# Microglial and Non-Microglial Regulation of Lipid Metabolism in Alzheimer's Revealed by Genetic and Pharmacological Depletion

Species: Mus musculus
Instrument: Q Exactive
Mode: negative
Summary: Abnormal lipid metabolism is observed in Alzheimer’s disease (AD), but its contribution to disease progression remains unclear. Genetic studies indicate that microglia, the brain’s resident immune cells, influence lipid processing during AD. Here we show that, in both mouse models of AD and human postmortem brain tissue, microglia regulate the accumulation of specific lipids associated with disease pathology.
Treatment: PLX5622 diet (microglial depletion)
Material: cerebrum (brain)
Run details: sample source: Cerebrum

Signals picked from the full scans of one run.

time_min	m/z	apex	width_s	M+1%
0.13	624.951	3.9e4	5	-
0.13	585.451	3.7e4	4	-
0.13	841.922	3.6e4	5	-
0.13	632.327	3.6e4	4	-
0.13	651.946	3.5e4	2	-
0.13	699.494	3.4e4	7	58
0.13	741.382	3.3e4	6	-
0.13	688.390	3.2e4	5	-
0.13	836.574	3.1e4	7	-
0.13	771.392	3.1e4	7	-
0.13	771.476	3.0e4	6	90
0.13	772.526	2.9e4	7	-
0.13	635.448	2.8e4	6	-
0.13	916.919	2.8e4	8	-
0.13	722.468	2.6e4	4	101
0.13	568.450	2.6e4	5	-
0.13	751.436	2.5e4	8	-
0.13	851.429	2.4e4	9	-
0.13	735.442	2.4e4	6	-
0.13	703.299	2.3e4	8	-
0.13	868.430	2.2e4	8	-
0.13	701.439	2.2e4	3	-
0.13	685.515	2.1e4	4	-
0.13	590.949	2.1e4	8	-
0.13	943.537	2.1e4	7	-
0.13	641.946	1.9e4	4	-
0.13	674.948	1.8e4	6	-
0.13	972.915	1.7e4	4	-
0.13	777.562	9.1e3	4	-
0.14	890.929	7.4e4	5	-
0.14	867.928	7.0e4	4	-
0.14	784.547	6.8e4	7	56
0.14	943.425	6.7e4	3	-
0.14	746.510	6.7e4	5	-
0.14	797.530	6.6e4	7	64
0.14	680.954	6.6e4	3	-
0.14	726.438	6.5e4	3	63
0.14	883.924	6.3e4	7	32
0.14	814.558	6.3e4	5	44
0.14	992.416	6.2e4	3	59
0.14	762.496	6.1e4	2	85
0.14	892.615	6.1e4	5	65
0.14	750.542	6.1e4	5	39
0.14	983.916	5.9e4	7	-
0.14	802.557	5.7e4	7	-
0.14	809.430	5.7e4	3	75
0.14	780.948	5.6e4	3	-
0.14	773.530	5.6e4	6	47
0.14	783.930	5.6e4	3	-
0.14	876.621	5.5e4	4	49
0.14	721.500	5.3e4	7	-
0.14	726.541	5.3e4	5	48
0.14	784.985	5.2e4	7	64
0.14	712.483	5.1e4	5	67
0.14	784.936	5.1e4	3	-
0.14	580.962	5.0e4	3	-
0.14	734.469	5.0e4	3	-
0.14	833.928	5.0e4	3	67
0.14	910.550	4.9e4	3	-
0.14	718.440	4.7e4	2	-
0.14	663.422	4.7e4	3	30
0.14	887.475	4.7e4	7	36
0.14	600.510	4.6e4	3	36
0.14	942.419	4.6e4	3	-
0.14	586.495	4.6e4	3	-
0.14	918.831	4.6e4	3	-
0.14	759.476	4.5e4	6	79
0.14	974.914	4.3e4	3	-
0.14	711.475	4.1e4	3	82
0.14	842.588	4.1e4	7	50
0.14	710.467	3.9e4	3	71
0.14	840.932	3.9e4	3	-
0.14	830.532	3.8e4	7	56
0.14	844.604	3.8e4	7	53
0.14	758.531	3.7e4	7	44
0.14	906.924	3.7e4	3	-
0.14	730.952	3.6e4	3	-
0.14	824.938	3.6e4	6	-
0.14	630.958	3.5e4	3	-
0.14	821.543	3.4e4	7	64
0.14	801.432	3.3e4	4	-
0.14	709.368	3.3e4	5	-
0.14	876.585	3.3e4	3	-
0.14	951.422	3.3e4	3	-
0.14	901.425	3.2e4	3	-
0.14	759.432	3.2e4	2	-
0.14	770.503	3.2e4	3	-
0.14	650.401	3.2e4	3	-
0.14	756.934	3.2e4	5	-
0.14	732.479	3.2e4	3	-
0.14	685.444	3.1e4	3	-
0.14	874.605	3.0e4	5	60
0.14	861.547	3.0e4	7	55
0.14	902.636	3.0e4	3	66
0.14	673.392	2.9e4	5	-
0.14	596.469	2.9e4	7	-
0.14	940.925	2.8e4	8	-
0.14	733.934	2.8e4	6	-
0.14	884.425	2.8e4	6	72
0.14	782.495	2.7e4	3	-
0.14	846.526	2.7e4	3	-
0.14	716.521	2.7e4	3	-
0.14	806.930	2.6e4	7	-
0.14	720.516	2.6e4	6	-
0.14	665.438	2.6e4	7	-
0.14	852.573	2.6e4	7	-
0.14	820.851	2.5e4	5	-
0.14	911.888	2.5e4	5	-
0.14	683.937	2.5e4	4	-
0.14	728.557	2.5e4	6	-
0.14	718.464	2.4e4	7	-
0.14	558.953	2.4e4	4	-
0.14	715.000	2.4e4	6	-
0.14	721.335	2.4e4	3	-
0.14	870.620	2.4e4	3	-
0.14	640.946	2.4e4	5	-
0.14	818.434	2.3e4	7	-
0.14	892.422	2.3e4	6	-
0.14	984.418	2.3e4	6	-
0.14	628.909	2.3e4	3	-
0.14	812.577	2.3e4	7	-
0.14	700.525	2.3e4	6	-
0.14	801.403	2.3e4	3	-
0.14	758.468	2.3e4	6	-
0.14	994.881	2.1e4	6	-
0.14	850.569	2.1e4	6	-
0.14	872.635	2.0e4	5	-
0.14	647.463	2.0e4	3	-
0.14	742.537	2.0e4	7	-
0.14	608.951	2.0e4	5	-
0.14	699.476	2.0e4	4	-
0.14	913.578	2.0e4	6	-
0.14	818.531	2.0e4	5	-
0.14	835.563	2.0e4	4	-
0.14	728.902	1.9e4	5	-
0.14	796.985	1.9e4	7	-
0.14	765.524	1.9e4	4	-
0.14	730.545	1.8e4	7	-
0.14	704.403	1.8e4	3	-
0.14	643.381	1.8e4	4	-
0.14	854.494	1.8e4	7	-
0.14	565.437	1.8e4	6	-
0.14	795.514	1.7e4	5	-
0.14	700.482	1.7e4	7	-
0.14	871.531	1.7e4	5	-
0.14	970.936	1.7e4	5	-
0.14	841.499	1.6e4	7	-
0.14	924.917	1.6e4	3	-
0.14	758.495	1.5e4	5	-
0.14	610.539	1.5e4	4	-
0.14	819.515	1.5e4	4	-
0.14	729.012	1.4e4	5	-
0.14	801.545	1.4e4	5	-
0.16	768.437	3.5e4	6	-
0.16	729.541	2.1e4	6	-
0.16	593.950	2.0e4	6	-
0.16	866.922	1.8e4	7	-
0.16	961.884	1.4e4	8	-
0.16	968.941	1.2e4	7	-
0.16	785.438	1.1e4	3	-
0.17	743.940	2.4e4	4	-
0.17	795.548	1.4e4	8	-
0.21	850.927	7.4e4	4	-
0.21	690.942	7.3e4	3	38
0.21	758.931	7.2e4	4	-
0.21	909.423	7.2e4	4	77
0.21	710.444	7.0e4	4	-
0.21	808.511	7.0e4	4	61
0.21	926.424	6.8e4	4	-
0.21	806.495	6.7e4	4	-
0.21	734.468	6.5e4	4	67
0.21	876.620	6.5e4	4	35
0.21	784.483	6.3e4	4	102
0.21	771.392	6.2e4	4	-
0.21	577.453	6.2e4	4	-
0.21	721.500	6.2e4	4	42
0.21	758.531	6.0e4	4	43
0.21	712.484	6.0e4	4	56
0.21	624.951	5.9e4	4	-
0.21	760.440	5.9e4	4	-
0.21	900.924	5.8e4	4	55
0.21	842.588	5.8e4	4	42
0.21	724.945	5.6e4	4	-
0.21	601.950	5.6e4	4	-
0.21	726.438	5.6e4	4	-
0.21	714.498	5.5e4	4	48
0.21	983.916	5.3e4	4	-
0.21	890.929	5.3e4	4	-
0.21	821.543	5.2e4	4	-
0.21	891.919	5.2e4	4	-
0.21	785.550	5.2e4	4	-
0.21	950.920	5.2e4	4	-
0.21	759.476	5.2e4	4	102
0.21	796.483	5.1e4	3	74
0.21	933.920	5.1e4	3	-
0.21	976.420	5.0e4	4	-
0.21	585.451	5.0e4	4	-
0.21	763.507	4.9e4	4	-
0.21	859.426	4.9e4	4	46
0.21	596.469	4.7e4	4	-
0.21	844.605	4.7e4	4	67
0.21	767.540	4.7e4	4	-
0.21	663.422	4.6e4	5	36
0.21	740.939	4.4e4	4	-
0.21	943.424	4.2e4	3	-
0.21	861.546	4.2e4	4	80
0.21	883.924	4.2e4	4	-
0.21	812.577	4.1e4	4	-
0.21	852.573	4.1e4	4	-
0.21	836.575	4.1e4	4	-
0.21	710.970	4.0e4	4	-
0.21	841.922	3.9e4	2	-
0.21	990.922	3.6e4	4	-
0.21	824.938	3.6e4	4	-
0.21	874.605	3.6e4	4	44
0.21	711.978	3.6e4	4	-
0.21	784.936	3.5e4	4	-
0.21	771.475	3.5e4	4	107
0.21	902.636	3.4e4	3	-
0.21	840.932	3.4e4	4	-
0.21	721.335	3.4e4	4	-
0.21	854.494	3.3e4	3	82
0.21	756.934	3.3e4	4	-
0.21	992.416	3.3e4	4	97
0.21	718.464	3.2e4	4	-
0.21	673.392	3.2e4	4	-
0.21	846.525	3.1e4	5	-
0.21	942.419	3.1e4	4	-
0.21	576.447	3.1e4	3	-
0.21	600.510	3.0e4	3	-
0.21	782.495	2.9e4	4	-
0.21	796.509	2.8e4	4	-
0.21	728.557	2.7e4	4	-
0.21	940.926	2.7e4	3	-
0.21	732.479	2.6e4	3	-
0.21	892.530	2.6e4	3	-
0.21	892.422	2.6e4	4	-
0.21	635.447	2.5e4	4	-
0.21	733.934	2.5e4	4	-
0.21	871.531	2.5e4	3	-
0.21	677.447	2.4e4	3	-
0.21	729.542	2.3e4	3	-
0.21	951.422	2.3e4	4	-
0.21	814.594	2.2e4	5	-
0.21	604.324	2.1e4	3	-
0.21	778.900	2.0e4	3	-
0.21	683.499	2.0e4	3	-
0.21	666.441	1.9e4	2	-
0.21	607.470	1.9e4	4	-
0.21	703.403	1.8e4	3	-
0.21	775.530	1.7e4	4	-
0.21	917.486	1.7e4	3	-
0.21	850.569	1.6e4	3	-
0.22	650.401	3.3e4	3	-
0.22	647.463	2.6e4	4	-
0.22	574.954	2.3e4	3	-
0.22	568.450	2.3e4	3	-
0.22	608.951	1.9e4	2	-
0.22	758.496	1.7e4	4	-
0.23	827.455	7.2e4	4	52
0.23	892.615	7.0e4	3	42
0.23	773.531	5.1e4	4	-
0.23	800.541	4.9e4	3	31
0.23	973.780	4.2e4	4	50
0.23	726.541	4.1e4	3	39
0.23	795.513	3.1e4	3	-
0.23	876.585	3.1e4	3	88
0.23	801.402	2.7e4	5	-
0.23	870.619	2.3e4	3	-
0.23	973.548	2.2e4	3	-
0.23	860.542	2.0e4	5	-
0.23	782.432	1.9e4	3	-
0.23	872.635	1.8e4	4	-
0.23	830.589	1.8e4	3	-
0.23	913.578	1.7e4	4	-
0.23	581.512	1.7e4	5	-
0.23	877.588	1.6e4	3	-
0.23	768.528	1.5e4	4	-
0.24	713.491	6.9e4	4	72
0.24	786.849	6.7e4	4	-
0.24	551.953	6.2e4	2	-
0.24	802.557	6.0e4	4	43
0.24	887.475	6.0e4	4	-
0.24	676.441	6.0e4	3	-
0.24	830.532	5.6e4	4	49
0.24	746.510	5.6e4	4	-
0.24	632.327	5.5e4	4	32
0.24	757.383	5.1e4	4	-
0.24	688.390	4.7e4	4	51
0.24	856.927	4.7e4	4	-
0.24	699.494	4.5e4	4	-
0.24	750.541	4.2e4	4	65
0.24	741.382	4.2e4	4	54
0.24	618.447	4.0e4	3	-
0.24	710.467	4.0e4	4	-
0.24	685.515	3.6e4	3	-
0.24	703.299	3.6e4	4	-
0.24	726.942	3.5e4	4	-
0.24	787.565	3.4e4	4	-
0.24	752.006	3.3e4	4	-
0.24	943.537	3.3e4	4	-
0.24	783.930	3.2e4	4	-
0.24	820.850	3.1e4	3	-
0.24	807.498	2.9e4	4	-
0.24	721.461	2.8e4	3	79
0.24	718.440	2.6e4	4	-
0.24	806.930	2.5e4	4	-
0.24	674.948	2.5e4	3	-
0.24	709.369	2.4e4	4	-
0.24	746.486	2.3e4	4	-
0.24	772.525	2.3e4	4	-
0.24	966.915	2.3e4	3	-
0.24	699.476	2.3e4	3	-
0.24	837.580	2.0e4	4	-
0.24	565.518	1.9e4	2	-
0.24	685.444	1.7e4	3	-
0.24	793.937	1.7e4	3	-
0.24	865.569	1.6e4	3	-
0.24	797.513	1.5e4	3	-
0.24	858.620	1.3e4	3	-
0.24	600.944	5.1e4	4	-
0.24	580.962	4.7e4	4	-
0.24	626.444	3.8e4	4	-
0.24	590.949	3.4e4	4	-
0.24	640.946	2.9e4	5	-
0.24	630.958	2.8e4	3	-
0.24	751.435	2.4e4	4	-
0.24	809.430	2.4e4	3	-
0.24	759.432	2.4e4	3	-
0.29	615.164	7.6e2	11	-
0.30	615.135	8.3e2	10	-
0.31	615.125	7.7e2	10	-
0.32	615.103	9.0e2	9	-
0.32	615.114	8.5e2	9	-
0.37	615.069	9.0e2	7	-
0.37	615.081	8.7e2	8	-
0.37	615.091	7.7e2	9	-
0.37	615.060	7.9e2	6	-
0.42	615.051	8.0e2	6	-
0.44	677.542	1.8e2	4	-
0.44	615.025	9.3e2	3	-
0.44	615.016	9.3e2	2	-
0.44	615.035	7.6e2	5	-
0.46	615.265	7.2e4	2	-
0.47	992.922	6.6e4	5	-
0.47	651.384	6.4e4	2	26
0.47	639.235	5.6e4	2	-
0.47	572.307	5.4e4	1	-
0.47	571.229	4.7e4	2	-
0.47	572.037	4.3e4	2	-
0.47	720.517	4.0e4	2	-
0.47	790.536	3.6e4	3	73
0.47	959.424	3.1e4	2	-
0.47	570.040	3.0e4	2	-
0.47	766.537	2.4e4	5	-
0.50	560.453	7.4e4	4	-
0.50	626.949	7.3e4	5	-
0.50	593.449	6.3e4	5	-
0.50	790.937	4.8e4	5	14
0.50	693.444	4.3e4	7	-
0.50	624.952	4.2e4	3	-
0.50	758.932	3.9e4	3	-
0.50	580.962	3.8e4	3	-
0.50	650.941	3.6e4	5	41
0.50	600.945	3.4e4	5	-
0.50	680.955	3.2e4	6	-
0.50	800.932	3.1e4	5	-
0.50	676.441	3.0e4	5	-
0.50	577.454	2.8e4	3	-
0.50	700.938	2.7e4	4	-
0.50	740.940	2.4e4	7	-
0.50	601.951	2.2e4	5	-
0.50	658.938	2.1e4	5	-
0.50	756.935	2.1e4	3	-
0.50	640.947	2.0e4	5	42
0.50	568.450	1.9e4	5	-
0.50	784.937	1.7e4	5	-
0.50	574.955	1.7e4	3	-
0.50	674.949	1.5e4	5	-
0.50	934.942	1.5e4	3	-
0.50	860.939	1.4e4	5	-
0.50	806.931	1.4e4	5	-
0.50	906.925	1.4e4	6	-
0.50	591.950	9.0e3	5	-
0.50	701.440	8.9e3	5	-
0.50	730.952	8.1e3	5	-
0.50	774.940	7.3e3	6	-
0.51	618.447	1.7e4	5	-
0.51	615.376	8.6e3	10	-
0.51	617.355	6.6e3	7	-
0.52	909.424	2.3e4	4	-
0.52	734.940	2.3e4	5	-
0.52	760.440	2.2e4	5	-
0.52	786.563	1.5e4	3	-
0.52	809.430	1.3e4	9	-
0.52	798.535	1.1e4	7	-
0.52	593.950	9.5e3	5	-
0.52	974.913	9.2e3	9	-
0.52	851.430	9.2e3	14	-
0.52	934.421	7.2e3	4	-
